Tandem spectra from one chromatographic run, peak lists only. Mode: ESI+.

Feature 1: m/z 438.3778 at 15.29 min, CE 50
63.2167 | 0.93
81.4604 | 0.90
92.6764 | 0.95
190.8763 | 0.86
284.2482 | 0.97
297.5725 | 0.94
331.5989 | 1.00

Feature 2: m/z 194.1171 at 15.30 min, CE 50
58.0652 | 0.21
90.0086 | 0.07
107.0495 | 0.23
135.0439 | 1.00
194.1175 | 0.53

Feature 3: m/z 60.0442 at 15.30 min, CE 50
42.0337 | 0.02
43.0178 | 0.37
60.0443 | 1.00

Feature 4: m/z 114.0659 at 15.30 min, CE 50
44.0494 | 1.00
57.0048 | 0.15
72.0808 | 0.25
86.0599 | 0.17
114.0658 | 0.96

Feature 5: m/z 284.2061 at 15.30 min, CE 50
55.1271 | 0.88
270.6354 | 1.00

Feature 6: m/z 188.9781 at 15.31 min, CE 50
47.0141 | 1.00
47.0567 | 0.89
52.9223 | 0.83
70.6530 | 0.98
135.5351 | 0.86

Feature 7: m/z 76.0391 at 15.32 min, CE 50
40.8213 | 0.77
63.9770 | 0.78
65.8491 | 0.67
76.0392 | 1.00

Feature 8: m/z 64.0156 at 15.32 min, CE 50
47.6651 | 0.83
49.4784 | 0.80
53.1083 | 1.00

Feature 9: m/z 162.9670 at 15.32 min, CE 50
43.4594 | 0.83
63.3272 | 0.91
73.6351 | 0.83
74.0619 | 0.90
75.9403 | 0.85
144.5325 | 1.00

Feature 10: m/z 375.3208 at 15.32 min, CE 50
53.6831 | 0.92
53.7408 | 0.85
58.3565 | 0.88
109.6199 | 0.85
156.7797 | 0.90
180.2832 | 1.00
247.2576 | 0.81
303.7781 | 0.99

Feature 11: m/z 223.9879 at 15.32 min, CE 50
59.0624 | 1.00
67.0314 | 0.86
116.1074 | 0.88
155.9738 | 0.98

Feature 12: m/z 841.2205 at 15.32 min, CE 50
100.6363 | 0.33
110.0713 | 1.00
120.0808 | 0.61
128.5537 | 0.27
150.3868 | 0.30
164.6411 | 0.32
314.6400 | 0.32

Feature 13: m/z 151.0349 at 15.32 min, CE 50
41.6309 | 0.23
45.0334 | 1.00
50.7315 | 0.26
51.7365 | 0.20
69.5238 | 0.20
95.3186 | 0.22
130.0358 | 0.20

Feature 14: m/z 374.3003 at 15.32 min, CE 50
52.9407 | 1.00
144.1588 | 0.93
328.2838 | 0.96

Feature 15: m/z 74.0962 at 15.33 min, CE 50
46.0650 | 0.10
74.0963 | 1.00

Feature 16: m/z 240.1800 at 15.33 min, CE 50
62.2904 | 0.92
71.9031 | 1.00
80.2077 | 0.94
87.4360 | 0.90
100.2530 | 0.99
121.7765 | 0.90

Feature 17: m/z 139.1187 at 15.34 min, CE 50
61.9787 | 0.41
92.1103 | 1.00
98.0969 | 0.61
121.0397 | 0.59

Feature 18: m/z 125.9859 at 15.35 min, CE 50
40.5637 | 0.71
61.1678 | 0.64
65.3948 | 0.68
81.1545 | 0.74
84.9598 | 1.00

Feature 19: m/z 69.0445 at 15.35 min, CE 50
51.0423 | 0.09
59.9727 | 0.09
62.0257 | 0.09
69.0446 | 1.00

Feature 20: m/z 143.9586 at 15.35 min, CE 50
72.0808 | 1.00
97.7722 | 0.53

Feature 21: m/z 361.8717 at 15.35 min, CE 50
50.6103 | 1.00
60.0407 | 1.00
97.3050 | 0.96
103.7819 | 0.94
193.4762 | 0.89

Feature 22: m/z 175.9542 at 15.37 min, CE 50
67.0452 | 0.94
71.5220 | 0.99
103.5364 | 1.00
127.3582 | 0.92

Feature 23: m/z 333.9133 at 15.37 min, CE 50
58.0653 | 0.48
73.0207 | 0.38
91.0542 | 1.00

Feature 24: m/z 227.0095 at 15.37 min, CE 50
51.4996 | 1.00
64.4655 | 0.95
105.3878 | 0.99
125.1610 | 0.98
155.5260 | 0.95
160.1647 | 0.95

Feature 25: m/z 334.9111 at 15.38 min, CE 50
60.2086 | 1.00
93.7365 | 0.80
103.5311 | 0.79
142.3578 | 0.83
237.3039 | 0.94

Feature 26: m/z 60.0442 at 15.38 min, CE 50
42.0337 | 0.02
43.0178 | 0.35
60.0443 | 1.00

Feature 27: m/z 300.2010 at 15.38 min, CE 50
51.4802 | 0.79
82.5553 | 0.82
94.3582 | 0.94
109.5868 | 0.82
150.1259 | 0.81
178.7595 | 1.00
185.2399 | 0.83

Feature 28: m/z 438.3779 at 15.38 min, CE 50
51.4810 | 0.79
53.1593 | 1.00
62.5204 | 0.88
97.0558 | 0.95
113.0831 | 0.85
119.1935 | 0.85
125.9393 | 0.86
126.3988 | 0.94
189.4722 | 0.89
214.2784 | 0.82

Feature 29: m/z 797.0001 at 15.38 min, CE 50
84.0807 | 0.61
110.0714 | 1.00
217.9449 | 0.38
563.3885 | 0.48
743.9581 | 0.41

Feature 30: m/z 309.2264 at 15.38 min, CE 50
91.8603 | 0.84
94.7438 | 0.82
130.2623 | 0.79
160.3785 | 0.99
167.4245 | 0.86
194.5065 | 1.00
199.4406 | 0.82
278.4421 | 0.79
302.0948 | 0.88

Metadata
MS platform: Thermo Orbitrap Exploris 240
This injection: run type: blank
Project: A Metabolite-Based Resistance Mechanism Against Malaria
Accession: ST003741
